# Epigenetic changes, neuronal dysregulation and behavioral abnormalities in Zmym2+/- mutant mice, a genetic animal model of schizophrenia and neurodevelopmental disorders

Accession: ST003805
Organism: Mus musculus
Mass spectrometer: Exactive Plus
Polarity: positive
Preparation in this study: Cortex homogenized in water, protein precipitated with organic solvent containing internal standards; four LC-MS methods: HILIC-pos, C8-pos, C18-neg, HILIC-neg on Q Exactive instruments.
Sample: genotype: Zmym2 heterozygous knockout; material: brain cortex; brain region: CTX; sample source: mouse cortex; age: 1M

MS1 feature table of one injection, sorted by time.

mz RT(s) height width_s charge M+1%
357.301 369 2.0e5 5 - -
367.369 369 9.7e4 3 1 26
336.327 369 6.3e5 4 1 25
457.294 369 8.7e4 6 - -
358.309 370 3.1e5 3 - -
497.421 370 1.3e5 11 - -
413.363 370 1.1e5 5 - -
519.405 370 1.2e5 12 - -
552.404 371 1.9e5 3 - -
354.270 371 2.5e5 33 - -
566.350 373 1.1e5 30 - -
451.149 373 7.8e4 29 - -
356.353 373 9.4e4 6 - -
402.358 374 7.4e5 4 1 24
388.343 374 4.1e5 4 1 24
421.334 374 8.2e4 9 - -
259.191 374 1.4e5 3 - -
351.288 375 1.5e5 4 - -
376.321 375 7.9e4 3 - -
369.352 375 1.8e5 3 1 27
385.235 376 2.5e5 86 - -
395.314 377 5.7e5 4 1 25
373.332 378 1.3e5 3 - -
367.337 378 8.8e4 3 - -
425.215 379 2.5e5 87 - -
400.416 379 8.2e4 5 - -
464.387 380 1.4e5 3 - -
312.327 380 1.1e5 5 1 27
422.398 380 9.3e4 4 1 31
427.356 380 1.8e5 3 1 30
450.158 380 2.1e5 32 - -
383.353 380 1.2e5 11 - -
548.427 381 1.0e5 6 - -
467.387 381 1.3e5 3 - -
437.340 381 1.2e5 3 1 44
567.382 381 8.8e4 3 1 44
468.391 381 8.8e4 6 - -
369.241 381 8.6e4 27 - -
397.347 381 8.2e4 3 - -
439.379 382 3.8e5 5 1 32
405.301 382 2.8e5 10 - -
427.283 382 1.1e5 12 1 30
451.378 382 9.0e4 5 - -
405.334 382 7.6e4 10 - -
461.361 382 2.6e5 4 1 25
470.421 382 2.2e5 6 1 34
421.368 382 1.5e5 4 1 28
391.214 382 1.7e5 4 - -
383.248 382 1.2e5 4 - -
323.226 382 1.8e5 4 1 25
419.350 382 8.9e4 5 - -
329.243 383 1.6e5 3 1 26
484.473 383 1.1e5 3 - -
408.204 383 9.5e4 4 - -
607.498 383 8.3e4 3 - -
514.448 383 1.1e5 25 1 38
405.229 383 9.3e4 4 - -
432.333 383 1.0e5 3 - -
397.231 383 9.4e4 4 - -
406.304 383 8.2e4 10 - -
236.059 383 7.7e4 15 - -
554.479 384 1.5e5 59 - -
397.368 385 1.4e5 10 - -
578.386 386 1.1e5 7 1 46
688.500 386 9.3e4 3 1 55
343.321 386 1.6e5 7 1 22
369.352 386 1.1e5 4 - -
571.398 386 4.3e5 4 1 32
511.436 386 1.0e5 22 - -
367.319 387 7.3e5 4 1 22
355.321 387 2.8e5 6 1 24
345.337 387 1.4e5 3 1 25
566.443 387 1.0e5 4 1 30
638.423 387 1.4e5 3 1 40
372.347 387 8.2e4 8 - -
425.340 387 7.1e5 3 1 33
385.347 387 3.7e5 4 1 28
546.489 387 2.3e5 4 1 45
334.308 388 8.7e4 3 - -
312.326 388 3.7e5 4 1 21
659.484 390 8.0e4 4 2 50
409.330 391 3.8e5 8 - -
387.348 391 8.3e4 3 - -
637.469 391 7.9e4 3 1 29
615.457 392 9.1e4 4 2 65
417.300 392 9.9e4 9 - -
577.448 392 1.3e5 9 - -
378.337 393 1.1e5 3 - -
593.443 393 9.9e4 3 - -
571.430 393 9.8e4 4 2 69
391.319 394 8.3e4 3 - -
577.950 394 8.3e4 9 - -
549.416 394 9.9e4 5 2 64
407.314 394 1.2e5 5 - -
385.332 395 2.1e5 6 1 30
551.425 395 5.7e5 4 - -
573.407 395 7.3e5 4 1 40
398.375 395 1.5e5 4 - -
701.620 395 1.1e5 3 1 55
396.395 396 1.7e5 3 1 34
